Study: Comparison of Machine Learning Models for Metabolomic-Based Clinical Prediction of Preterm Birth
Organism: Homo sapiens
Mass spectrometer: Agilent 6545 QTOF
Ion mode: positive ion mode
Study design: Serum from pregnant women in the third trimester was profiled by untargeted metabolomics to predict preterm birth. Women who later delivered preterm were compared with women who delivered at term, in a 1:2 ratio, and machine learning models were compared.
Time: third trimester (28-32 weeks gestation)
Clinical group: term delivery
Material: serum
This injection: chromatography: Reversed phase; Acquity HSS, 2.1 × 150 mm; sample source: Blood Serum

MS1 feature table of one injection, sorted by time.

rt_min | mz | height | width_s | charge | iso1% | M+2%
1.70 | 226.143 | 1.3e3 | 11 | - | - | -
1.70 | 134.117 | 1.0e3 | 5 | - | - | -
1.70 | 153.065 | 5.3e3 | 6 | - | - | -
1.70 | 152.069 | 4.4e3 | 9 | - | - | -
1.70 | 225.122 | 1.1e3 | 11 | - | - | -
1.70 | 200.127 | 9.9e2 | 6 | - | - | -
1.71 | 185.078 | 3.1e3 | 6 | - | - | -
1.71 | 164.107 | 1.3e3 | 9 | - | - | -
1.71 | 146.081 | 1.3e3 | 9 | - | - | -
1.71 | 98.025 | 1.1e3 | 5 | - | - | -
1.71 | 245.099 | 5.0e3 | 7 | - | - | -
1.71 | 146.117 | 1.7e3 | 5 | - | - | -
1.72 | 213.073 | 5.2e3 | 6 | - | - | -
1.72 | 165.063 | 1.5e3 | 5 | - | - | -
1.73 | 210.073 | 1.2e3 | 20 | - | - | -
1.73 | 318.151 | 1.0e3 | 8 | - | - | -
1.74 | 175.059 | 7.6e3 | 6 | - | - | -
1.74 | 167.031 | 3.5e3 | 6 | 1 | 18 | -
1.74 | 270.094 | 1.5e3 | 5 | - | - | -
1.74 | 162.036 | 2.6e3 | 6 | 2 | 14 | -
1.74 | 245.062 | 1.2e3 | 6 | - | - | -
1.75 | 237.034 | 4.4e3 | 4 | 1 | 9 | -
1.75 | 323.063 | 9.7e2 | 7 | - | - | -
1.75 | 155.068 | 1.7e3 | 8 | - | - | -
1.75 | 179.079 | 1.0e3 | 8 | - | - | -
1.76 | 190.045 | 2.7e3 | 8 | - | - | -
1.76 | 227.052 | 1.3e3 | 11 | - | - | -
1.76 | 107.541 | 1.1e3 | 6 | - | - | -
1.76 | 87.028 | 1.0e3 | 6 | - | - | -
1.76 | 277.094 | 9.7e2 | 5 | - | - | -
1.77 | 131.001 | 4.3e3 | 9 | - | - | -
1.77 | 293.053 | 2.6e3 | 5 | 1 | 12 | -
1.78 | 275.047 | 4.7e3 | 5 | 1 | 10 | -
1.78 | 247.048 | 4.3e3 | 5 | 1 | 9 | -
1.78 | 395.058 | 4.2e3 | 4 | 1 | 14 | -
1.78 | 166.017 | 3.6e3 | 5 | - | - | -
1.78 | 133.051 | 2.1e3 | 5 | - | - | -
1.78 | 69.033 | 1.7e3 | 6 | - | - | -
1.78 | 253.066 | 1.5e3 | 5 | - | - | -
1.78 | 109.023 | 1.2e3 | 7 | - | - | -
